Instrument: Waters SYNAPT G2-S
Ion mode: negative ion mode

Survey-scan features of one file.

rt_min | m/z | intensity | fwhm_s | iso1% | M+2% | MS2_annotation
3.94 | 201.113 | 2.2e3 | 28 | - | - |
3.94 | 473.130 | 2.0e3 | 15 | - | - |
4.02 | 217.017 | 5.7e4 | 13 | - | - | C8H9O5S-
4.02 | 425.144 | 1.9e4 | 16 | - | - |
4.02 | 273.043 | 1.7e4 | 16 | - | - |
4.02 | 481.131 | 5.5e3 | 28 | 24 | - |
4.02 | 137.061 | 5.5e3 | 13 | - | - |
4.02 | 457.134 | 2.9e3 | 16 | 22 | - |
4.02 | 245.139 | 2.4e3 | 23 | - | - |
4.02 | 479.115 | 2.0e3 | 28 | - | - |
4.02 | 193.087 | 1.7e3 | 12 | - | - |
4.08 | 401.180 | 3.1e3 | 16 | - | - |
4.08 | 447.092 | 3.0e3 | 16 | - | - |
4.08 | 460.153 | 2.5e3 | 32 | - | - |
4.08 | 341.033 | 1.9e3 | 20 | - | - |
4.08 | 469.075 | 1.5e3 | 28 | - | - |
4.16 | 242.997 | 2.4e3 | 28 | - | - |
4.21 | 447.186 | 3.8e3 | 25 | - | - |
4.21 | 525.233 | 3.1e3 | 28 | - | - |
4.21 | 366.064 | 2.3e3 | 21 | - | - |
4.21 | 375.165 | 1.8e3 | 23 | 36 | - |
4.21 | 539.248 | 1.7e3 | 33 | 28 | - |
4.21 | 451.123 | 1.7e3 | 20 | - | - |
4.21 | 532.148 | 1.6e3 | 16 | - | - |
4.29 | 485.165 | 7.0e4 | 15 | - | - |
4.29 | 187.097 | 5.5e4 | 15 | 8 | - |
4.29 | 209.079 | 3.1e4 | 15 | - | - |
4.29 | 507.146 | 1.9e4 | 15 | - | - |
4.29 | 387.165 | 3.6e3 | 12 | - | - |
4.29 | 425.144 | 2.6e3 | 16 | - | - |
4.29 | 179.071 | 2.1e3 | 12 | - | - |
4.35 | 527.248 | 4.5e4 | 12 | - | - |
4.35 | 259.028 | 1.9e4 | 12 | - | - |
4.35 | 396.111 | 5.7e3 | 16 | 23 | - |
4.35 | 481.243 | 3.1e3 | 43 | - | - |
4.35 | 283.027 | 1.6e3 | 20 | - | - |
4.41 | 449.201 | 5.9e3 | 23 | - | - |
4.41 | 373.150 | 3.1e3 | 12 | - | - |
4.49 | 495.222 | 2.8e5 | 13 | - | - |
4.49 | 319.191 | 3.2e4 | 28 | 18 | - |
4.49 | 337.137 | 1.4e4 | 17 | - | - |
4.49 | 497.228 | 1.3e4 | 20 | - | - |
4.49 | 243.123 | 5.8e3 | 25 | - | - |
4.49 | 265.105 | 2.1e3 | 25 | - | - |
4.49 | 389.145 | 1.8e3 | 17 | - | - |
4.55 | 345.155 | 1.9e6 | 12 | 14 | 2 | C16H25O8-
4.55 | 269.150 | 4.5e5 | 13 | 12 | 1 | C13H21N2O4-
4.55 | 413.142 | 6.2e4 | 12 | 17 | - |
4.55 | 361.150 | 1.4e4 | 13 | 18 | - |
4.55 | 781.284 | 8.6e3 | 23 | - | - |
4.55 | 368.080 | 8.5e3 | 23 | - | - |
4.55 | 385.186 | 8.0e3 | 21 | 24 | - |
4.55 | 145.062 | 7.7e3 | 13 | - | - |
4.55 | 465.108 | 4.3e3 | 25 | - | - |
4.55 | 411.201 | 3.2e3 | 17 | 21 | - |
4.63 | 405.176 | 8.8e4 | 17 | 17 | - |
4.63 | 427.157 | 1.6e4 | 13 | 19 | - |
4.63 | 485.165 | 9.3e3 | 17 | - | - |
4.63 | 245.139 | 9.2e3 | 21 | - | - |
4.63 | 495.145 | 3.2e3 | 28 | - | - |
4.68 | 383.152 | 1.2e4 | 25 | - | - |
4.68 | 273.043 | 1.2e4 | 12 | - | - |
4.68 | 201.022 | 8.0e3 | 21 | - | - |
4.68 | 425.143 | 2.5e3 | 13 | - | - |
4.68 | 383.132 | 2.3e3 | 16 | - | - |
4.68 | 385.149 | 2.3e3 | 56 | - | - |
4.76 | 269.138 | 6.2e3 | 15 | - | - |
4.76 | 217.017 | 4.9e3 | 20 | - | - |
4.76 | 273.170 | 2.5e3 | 20 | - | - |
4.76 | 549.231 | 2.2e3 | 20 | - | - |
4.76 | 449.201 | 1.6e3 | 23 | - | - |
4.82 | 345.155 | 4.8e5 | 12 | 14 | 2 | C16H25O8-
4.82 | 413.142 | 5.8e4 | 12 | 18 | - |
4.82 | 481.129 | 8.2e3 | 12 | - | - |
4.82 | 549.115 | 5.5e3 | 12 | 18 | - |
4.82 | 403.196 | 3.0e3 | 16 | - | - |
4.82 | 399.183 | 2.9e3 | 20 | - | - |
4.82 | 267.122 | 2.7e3 | 28 | - | - |
4.82 | 403.113 | 2.1e3 | 41 | - | - |
4.82 | 372.111 | 1.8e3 | 12 | - | - |
4.88 | 389.090 | 3.0e4 | 12 | 15 | - |
4.88 | 385.168 | 4.2e3 | 16 | - | - |
4.88 | 383.170 | 3.2e3 | 15 | - | - |
4.88 | 393.238 | 3.1e3 | 12 | - | - |
4.88 | 444.071 | 3.0e3 | 15 | - | - |
4.88 | 199.097 | 2.4e3 | 20 | - | - |
4.96 | 329.070 | 2.2e3 | 12 | - | - |
5.02 | 398.126 | 9.3e3 | 23 | - | - |
5.02 | 513.232 | 3.1e3 | 23 | - | - |
5.02 | 239.902 | 1.9e3 | 89 | - | - |
5.09 | 425.180 | 1.3e4 | 13 | 19 | - |
5.09 | 263.005 | 4.2e3 | 21 | - | - |
5.09 | 433.206 | 3.8e3 | 16 | 25 | - |
5.09 | 185.118 | 1.5e3 | 16 | - | - |
5.15 | 345.155 | 7.0e4 | 13 | 15 | - |
5.15 | 413.142 | 1.1e4 | 13 | 14 | - |
5.15 | 243.123 | 1.1e4 | 16 | - | - |
5.15 | 265.105 | 6.0e3 | 16 | - | - |
5.15 | 199.134 | 3.9e3 | 12 | - | - |
5.15 | 481.129 | 2.5e3 | 16 | - | - |
5.15 | 361.149 | 1.8e3 | 28 | - | - |
5.15 | 229.017 | 1.8e3 | 28 | - | - |
5.15 | 130.966 | 1.6e3 | 97 | - | - |
5.23 | 263.129 | 4.1e3 | 12 | - | - |
5.23 | 347.171 | 3.0e3 | 15 | 15 | - |
5.23 | 403.160 | 2.1e3 | 15 | - | - |
5.29 | 477.103 | 1.4e4 | 28 | 28 | 8 |
5.29 | 499.084 | 5.5e3 | 15 | - | - |
5.35 | 342.101 | 9.8e3 | 15 | - | - |
5.35 | 174.956 | 4.6e3 | 96 | - | - |
5.42 | 509.238 | 8.8e3 | 28 | - | - |
5.42 | 405.175 | 5.4e3 | 13 | 18 | - |
5.42 | 385.185 | 4.9e3 | 36 | - | - |
5.42 | 273.170 | 4.9e3 | 28 | - | - |
5.42 | 112.986 | 3.2e3 | 64 | - | - |
5.42 | 145.931 | 2.5e3 | 109 | - | - |
5.42 | 481.242 | 2.3e3 | 16 | - | - |
5.42 | 248.960 | 1.8e3 | 49 | - | - |
5.48 | 409.185 | 6.6e3 | 28 | - | - |
5.48 | 383.170 | 5.3e3 | 16 | - | - |
5.48 | 199.097 | 4.3e3 | 23 | - | - |
5.48 | 355.103 | 3.1e3 | 28 | - | - |
5.48 | 367.011 | 3.0e3 | 16 | - | - |
5.56 | 473.143 | 2.0e4 | 13 | - | - |
5.56 | 355.139 | 8.1e3 | 16 | - | - |
5.56 | 541.263 | 2.3e3 | 28 | - | - |
5.56 | 423.126 | 2.3e3 | 21 | 21 | - |
5.56 | 445.188 | 1.6e3 | 13 | - | - |
5.62 | 439.160 | 2.4e5 | 13 | 18 | 3 | C21H27O10-
5.62 | 461.141 | 6.3e4 | 20 | - | - |
5.62 | 529.129 | 9.5e3 | 25 | - | - |
5.62 | 611.262 | 4.7e3 | 40 | - | - |
5.62 | 383.132 | 1.7e3 | 20 | - | - |
5.70 | 377.180 | 5.5e3 | 15 | - | - |
5.70 | 221.079 | 5.4e3 | 23 | 11 | - |
5.70 | 185.118 | 4.8e3 | 15 | 7 | - |
5.70 | 449.201 | 3.5e3 | 15 | - | - |
5.70 | 243.124 | 2.1e3 | 41 | - | - |
5.70 | 399.163 | 1.7e3 | 15 | - | - |
5.70 | 253.105 | 1.7e3 | 25 | - | - |
5.76 | 511.252 | 5.5e3 | 15 | - | - |
5.76 | 385.110 | 4.1e3 | 28 | 22 | - |
5.76 | 401.144 | 2.9e3 | 20 | - | - |
5.81 | 347.169 | 8.9e4 | 15 | - | - |
5.81 | 317.123 | 8.4e3 | 20 | - | - |
5.81 | 383.170 | 5.7e3 | 15 | - | - |
5.95 | 452.191 | 7.7e4 | 12 | - | - |
5.95 | 199.097 | 4.3e4 | 21 | - | - | C10H15O4-
5.95 | 411.201 | 1.1e4 | 17 | 23 | - |
5.95 | 429.211 | 9.0e3 | 37 | - | - |
5.95 | 443.173 | 5.9e3 | 12 | - | - |
5.95 | 449.201 | 3.5e3 | 17 | - | - |
5.95 | 403.160 | 3.1e3 | 28 | - | - |
5.95 | 479.189 | 2.0e3 | 70 | - | - |
5.95 | 407.190 | 1.9e3 | 49 | 28 | - |
5.95 | 409.147 | 1.8e3 | 25 | - | - |
6.03 | 541.264 | 5.0e5 | 17 | 25 | - |
6.03 | 495.222 | 8.3e4 | 17 | - | - |
6.03 | 609.251 | 4.1e4 | 20 | 27 | - |
6.03 | 439.160 | 1.8e4 | 17 | - | - |
6.03 | 445.207 | 1.8e4 | 17 | 22 | - |
6.03 | 345.154 | 1.4e4 | 28 | - | - |
6.03 | 281.103 | 8.3e3 | 32 | - | - |
6.03 | 183.103 | 6.6e3 | 21 | - | - |
6.03 | 579.239 | 6.2e3 | 45 | - | - |
6.03 | 448.160 | 5.4e3 | 13 | - | - |
6.03 | 427.159 | 4.3e3 | 20 | - | - |
6.03 | 401.144 | 3.7e3 | 17 | - | - |
6.03 | 413.142 | 2.7e3 | 32 | - | - |
6.03 | 513.194 | 2.5e3 | 20 | - | - |
6.03 | 443.190 | 2.4e3 | 28 | 24 | - |
6.03 | 237.113 | 2.4e3 | 17 | - | - |
6.03 | 507.147 | 2.3e3 | 17 | - | - |
6.09 | 503.191 | 9.5e4 | 17 | - | - |
6.09 | 453.176 | 3.9e4 | 12 | - | - |
6.09 | 318.136 | 7.5e3 | 17 | - | - |
6.09 | 201.113 | 5.8e3 | 20 | - | - |
6.09 | 297.134 | 5.4e3 | 29 | - | - |
6.09 | 429.193 | 4.1e3 | 25 | - | - |
6.09 | 455.185 | 3.0e3 | 37 | - | - |
6.17 | 477.232 | 3.3e4 | 15 | 23 | - |
6.17 | 387.201 | 1.8e4 | 15 | 21 | - |
6.17 | 431.191 | 1.8e4 | 15 | 22 | - |
6.17 | 383.152 | 1.5e4 | 17 | - | - |
6.17 | 537.232 | 1.3e4 | 20 | 32 | - |
6.17 | 385.185 | 7.4e3 | 24 | - | - |
6.17 | 499.215 | 6.4e3 | 15 | 26 | - |
6.17 | 363.165 | 5.1e3 | 24 | - | - |
6.17 | 377.180 | 4.8e3 | 24 | - | - |
6.17 | 246.075 | 3.5e3 | 20 | 27 | - |
6.17 | 532.286 | 1.5e3 | 12 | - | - |
6.23 | 539.248 | 4.1e5 | 17 | 24 | - |
6.23 | 462.175 | 6.1e4 | 24 | 25 | - |
6.23 | 354.101 | 2.0e4 | 17 | 16 | - |
6.23 | 607.235 | 1.9e4 | 25 | - | - |
6.23 | 431.227 | 1.2e4 | 17 | 24 | - |
6.23 | 577.224 | 6.1e3 | 12 | - | - |
6.23 | 447.222 | 5.6e3 | 17 | 23 | - |
6.23 | 269.139 | 3.4e3 | 17 | - | - |
6.23 | 223.096 | 3.4e3 | 20 | - | - |
6.23 | 257.175 | 1.9e3 | 32 | - | - |
6.23 | 361.151 | 1.7e3 | 25 | - | - |
6.29 | 509.237 | 1.6e4 | 15 | 26 | - |
6.29 | 385.167 | 1.4e4 | 15 | 18 | - |
6.29 | 425.180 | 1.2e4 | 15 | 21 | - |
6.29 | 548.305 | 8.7e3 | 15 | 34 | - |
6.29 | 235.095 | 7.5e3 | 20 | - | - |
6.29 | 155.108 | 5.9e3 | 29 | - | - |
6.29 | 514.280 | 4.7e3 | 29 | - | - |
6.29 | 477.211 | 3.7e3 | 25 | - | - |
6.29 | 462.285 | 2.6e3 | 20 | - | - |
6.29 | 405.175 | 2.4e3 | 20 | - | - |
6.29 | 476.157 | 2.2e3 | 29 | - | - |
6.29 | 267.123 | 2.2e3 | 15 | - | - |
6.29 | 272.096 | 1.7e3 | 25 | - | - |
6.29 | 271.120 | 1.6e3 | 37 | - | - |
6.37 | 387.165 | 1.6e5 | 17 | 17 | - |
6.37 | 433.207 | 9.1e4 | 12 | 20 | - | C20H33O10-
6.37 | 213.113 | 2.3e4 | 17 | - | - |
6.37 | 455.189 | 1.5e4 | 25 | 23 | - |
6.37 | 453.175 | 1.5e4 | 17 | 24 | - |
6.37 | 455.153 | 1.2e4 | 20 | - | - |
6.37 | 273.170 | 1.1e4 | 17 | 15 | - |
6.37 | 385.149 | 3.7e3 | 57 | - | - |
6.37 | 649.245 | 3.1e3 | 22 | 30 | - |
6.37 | 503.248 | 2.9e3 | 32 | 27 | - |
6.37 | 347.171 | 2.7e3 | 17 | - | - |
6.37 | 523.175 | 2.0e3 | 33 | - | - |
6.37 | 525.232 | 1.9e3 | 24 | - | - |
6.37 | 535.311 | 1.8e3 | 20 | - | - |
6.37 | 521.161 | 1.8e3 | 20 | - | - |
6.37 | 281.139 | 1.6e3 | 29 | - | - |
6.43 | 481.243 | 8.5e4 | 17 | 25 | - | C25H37O9-
6.43 | 272.129 | 6.0e4 | 17 | - | - |
6.43 | 511.253 | 3.6e4 | 17 | 31 | - |
6.43 | 354.083 | 1.5e4 | 20 | - | - |
6.43 | 341.123 | 1.4e4 | 17 | 18 | - |
6.43 | 437.180 | 1.3e4 | 20 | - | - |
6.43 | 165.092 | 1.1e4 | 17 | - | - |
6.43 | 523.253 | 7.4e3 | 22 | 41 | - |
6.43 | 549.229 | 6.3e3 | 25 | 40 | - |
6.43 | 409.111 | 4.5e3 | 17 | - | - |
6.43 | 581.295 | 4.2e3 | 37 | - | - |
6.43 | 377.218 | 3.2e3 | 17 | - | - |
6.43 | 221.082 | 2.8e3 | 20 | - | - |
6.43 | 469.169 | 2.2e3 | 25 | - | - |
6.43 | 145.062 | 2.0e3 | 37 | - | - |
6.43 | 359.171 | 1.7e3 | 29 | - | - |
6.43 | 423.164 | 1.6e3 | 45 | - | - |
6.51 | 343.139 | 1.6e5 | 17 | 15 | - |
6.51 | 175.025 | 3.3e4 | 29 | 7 | - |
6.51 | 411.126 | 2.6e4 | 17 | 19 | - |
6.51 | 113.024 | 2.3e4 | 24 | 6 | - |
6.51 | 389.181 | 1.4e4 | 29 | 20 | - |
6.51 | 497.237 | 3.8e3 | 20 | - | - |
6.51 | 162.023 | 2.7e3 | 54 | - | - |
6.51 | 463.253 | 2.5e3 | 17 | - | - |
6.51 | 403.196 | 2.1e3 | 41 | 30 | - |
6.51 | 131.035 | 2.0e3 | 22 | - | - |
6.57 | 479.227 | 6.0e4 | 17 | 25 | - |
6.57 | 327.144 | 3.6e4 | 13 | - | - |
6.57 | 640.332 | 3.2e4 | 20 | - | - |
6.57 | 429.175 | 8.0e3 | 15 | 26 | - |
6.57 | 549.193 | 6.3e3 | 17 | - | - |
6.57 | 483.257 | 5.6e3 | 37 | - | - |
6.57 | 547.214 | 5.2e3 | 29 | 29 | - |
6.57 | 427.161 | 4.6e3 | 25 | 27 | - |
6.57 | 331.139 | 4.3e3 | 20 | - | - |
6.57 | 373.185 | 2.4e3 | 13 | - | - |
6.57 | 533.295 | 2.3e3 | 41 | - | - |
6.57 | 211.134 | 2.2e3 | 17 | - | - |
6.57 | 485.237 | 2.1e3 | 57 | 37 | - |
6.57 | 387.238 | 2.0e3 | 13 | - | - |
6.57 | 325.201 | 1.9e3 | 25 | - | - |
6.57 | 451.158 | 1.7e3 | 37 | - | - |
6.65 | 352.085 | 3.6e5 | 24 | 14 | - | C16H18NO6S-
6.65 | 505.263 | 3.5e4 | 20 | 24 | 9 |
6.65 | 467.190 | 3.3e4 | 15 | - | - |
6.65 | 581.258 | 3.0e4 | 12 | 30 | - |
6.65 | 567.278 | 2.8e4 | 15 | 30 | - |
6.65 | 415.196 | 2.7e4 | 32 | 20 | - |
6.65 | 319.139 | 1.3e4 | 12 | - | - |
6.65 | 509.274 | 1.2e4 | 37 | - | - |
6.65 | 507.221 | 6.5e3 | 15 | - | - |
6.65 | 215.128 | 5.5e3 | 17 | - | - |
6.65 | 314.141 | 5.2e3 | 15 | - | - |
6.65 | 635.265 | 3.8e3 | 15 | - | - |
6.65 | 488.191 | 2.7e3 | 32 | - | - |
6.65 | 476.189 | 1.8e3 | 20 | - | - |
6.65 | 237.111 | 1.5e3 | 25 | - | - |
6.65 | 530.294 | 1.5e3 | 32 | - | - |
6.71 | 305.160 | 5.7e4 | 17 | - | - |
6.71 | 565.299 | 3.7e4 | 17 | 30 | - |
6.71 | 329.159 | 3.5e4 | 17 | 17 | - |
6.71 | 525.268 | 3.5e4 | 24 | 30 | 13 |
6.71 | 441.175 | 1.0e4 | 17 | - | - |
6.71 | 415.215 | 9.6e3 | 42 | - | - |
6.71 | 463.231 | 8.4e3 | 25 | 33 | - |
6.71 | 459.221 | 5.9e3 | 20 | 30 | 99 |
6.71 | 487.252 | 5.6e3 | 17 | 30 | - |
6.71 | 391.196 | 5.2e3 | 37 | 20 | 18 |
6.71 | 413.180 | 4.8e3 | 32 | 25 | - |
6.71 | 387.126 | 3.7e3 | 17 | - | - |
6.71 | 397.147 | 3.3e3 | 15 | - | - |
6.71 | 643.367 | 2.8e3 | 17 | - | - |
6.71 | 405.211 | 2.4e3 | 20 | 17 | - |
6.71 | 483.183 | 1.7e3 | 20 | - | - |
6.77 | 526.246 | 1.2e4 | 15 | - | - |
6.77 | 435.221 | 1.1e4 | 24 | - | - |
6.77 | 583.310 | 1.1e4 | 24 | - | - |
6.77 | 527.246 | 9.2e3 | 24 | - | - |
6.77 | 427.195 | 8.2e3 | 15 | 19 | - |
6.77 | 225.113 | 5.3e3 | 33 | - | - |
6.77 | 457.205 | 3.7e3 | 50 | - | - |
6.77 | 249.111 | 3.5e3 | 15 | - | - |
6.77 | 391.232 | 2.5e3 | 12 | - | - |
6.85 | 462.284 | 1.6e4 | 17 | 29 | - |
6.85 | 227.128 | 1.1e4 | 12 | - | - |
6.85 | 367.138 | 8.0e3 | 25 | - | - |
6.85 | 169.123 | 5.1e3 | 20 | - | - |
6.85 | 532.310 | 4.8e3 | 20 | - | - |
6.85 | 407.279 | 3.9e3 | 17 | 30 | - |
6.85 | 467.264 | 3.5e3 | 25 | - | - |
6.85 | 430.214 | 2.2e3 | 33 | - | - |
6.85 | 349.201 | 1.6e3 | 33 | - | - |
6.91 | 495.222 | 6.4e4 | 17 | - | - | C25H35O10-
6.91 | 399.162 | 6.0e4 | 12 | - | - |
6.91 | 446.290 | 5.3e4 | 12 | - | - |
6.91 | 613.357 | 4.0e4 | 22 | - | - |
6.91 | 567.316 | 3.4e4 | 22 | - | - |
6.91 | 298.144 | 1.2e4 | 29 | 21 | - |
6.91 | 553.226 | 1.1e4 | 29 | - | - |
6.91 | 493.242 | 1.1e4 | 17 | - | - |
6.91 | 511.217 | 7.9e3 | 17 | - | - |
6.91 | 280.621 | 6.1e3 | 45 | 33 | - |
6.91 | 497.274 | 5.6e3 | 25 | 30 | - |
6.91 | 514.276 | 4.4e3 | 17 | - | - |
6.91 | 515.284 | 3.5e3 | 24 | - | - |
6.91 | 313.165 | 2.8e3 | 20 | - | - |
6.91 | 625.356 | 2.8e3 | 25 | - | - |
6.91 | 499.289 | 2.5e3 | 42 | - | - |
6.91 | 497.200 | 2.0e3 | 17 | - | - |
6.99 | 511.289 | 2.1e5 | 17 | 25 | - |
6.99 | 417.211 | 4.2e4 | 17 | 19 | - |
6.99 | 624.337 | 3.5e4 | 25 | - | - |
6.99 | 345.155 | 2.7e4 | 17 | 16 | - |
6.99 | 367.157 | 1.9e4 | 24 | - | - |
6.99 | 579.276 | 1.4e4 | 22 | - | - |
6.99 | 389.181 | 9.6e3 | 24 | - | - |
6.99 | 461.237 | 8.0e3 | 20 | - | - |
6.99 | 463.232 | 7.7e3 | 20 | - | - |
6.99 | 439.194 | 7.6e3 | 17 | 23 | - |
6.99 | 413.141 | 5.8e3 | 17 | - | - |
6.99 | 229.144 | 4.2e3 | 17 | - | - |
6.99 | 401.217 | 4.1e3 | 25 | - | - |
6.99 | 299.186 | 3.0e3 | 33 | - | - |
6.99 | 392.116 | 2.7e3 | 20 | - | - |
6.99 | 443.227 | 2.5e3 | 37 | 24 | - |
6.99 | 287.611 | 2.5e3 | 20 | - | - |
6.99 | 405.249 | 2.4e3 | 17 | - | - |
6.99 | 483.219 | 1.9e3 | 37 | - | - |
6.99 | 415.231 | 1.9e3 | 57 | - | - |
7.05 | 528.261 | 6.4e4 | 17 | 28 | - | C26H42NO8S-
7.05 | 465.136 | 5.3e4 | 12 | - | - |
7.05 | 369.154 | 1.1e4 | 15 | - | - |
7.05 | 495.258 | 7.9e3 | 17 | - | - |
7.05 | 627.372 | 6.4e3 | 25 | 39 | - |
7.05 | 193.035 | 6.2e3 | 17 | - | - |
7.05 | 441.211 | 5.2e3 | 24 | - | - |
7.05 | 238.077 | 4.7e3 | 20 | 23 | - |
7.05 | 551.247 | 4.2e3 | 20 | - | - |
7.13 | 465.248 | 3.6e5 | 12 | 23 | - | C25H37O8-
7.13 | 413.217 | 7.2e4 | 15 | 22 | - |
7.13 | 533.235 | 3.2e4 | 12 | - | - |
7.13 | 481.204 | 7.9e3 | 15 | - | - |
7.13 | 455.228 | 5.6e3 | 15 | - | - |
7.13 | 431.227 | 3.7e3 | 29 | - | - |
7.13 | 437.141 | 3.5e3 | 20 | - | - |
7.13 | 241.144 | 3.1e3 | 15 | - | - |
7.13 | 535.241 | 2.4e3 | 20 | - | - |
7.13 | 457.167 | 2.3e3 | 15 | - | - |
7.13 | 253.144 | 2.0e3 | 40 | - | - |
7.13 | 285.170 | 1.8e3 | 29 | - | - |
7.18 | 565.299 | 9.6e3 | 17 | 30 | - |
7.18 | 245.067 | 3.2e3 | 20 | 21 | - |
7.18 | 353.233 | 1.9e3 | 37 | - | - |
7.24 | 369.173 | 1.8e5 | 15 | 18 | 4 |
7.24 | 471.241 | 4.3e4 | 24 | - | - |
7.24 | 224.061 | 1.1e4 | 28 | 22 | - |
7.24 | 517.298 | 6.1e3 | 15 | 23 | - |
7.24 | 463.254 | 4.6e3 | 32 | - | - |
7.24 | 473.239 | 4.1e3 | 20 | - | - |
7.24 | 225.062 | 2.0e3 | 20 | - | - |
7.24 | 489.211 | 1.8e3 | 24 | 25 | - |
7.24 | 355.248 | 1.6e3 | 12 | - | - |
7.32 | 446.290 | 4.4e5 | 17 | - | - | C26H40NO5-
7.32 | 514.276 | 5.4e4 | 17 | 30 | - |
7.32 | 489.268 | 1.5e4 | 17 | - | - |
7.32 | 611.378 | 9.5e3 | 20 | - | - |
7.32 | 607.346 | 7.7e3 | 20 | - | - |
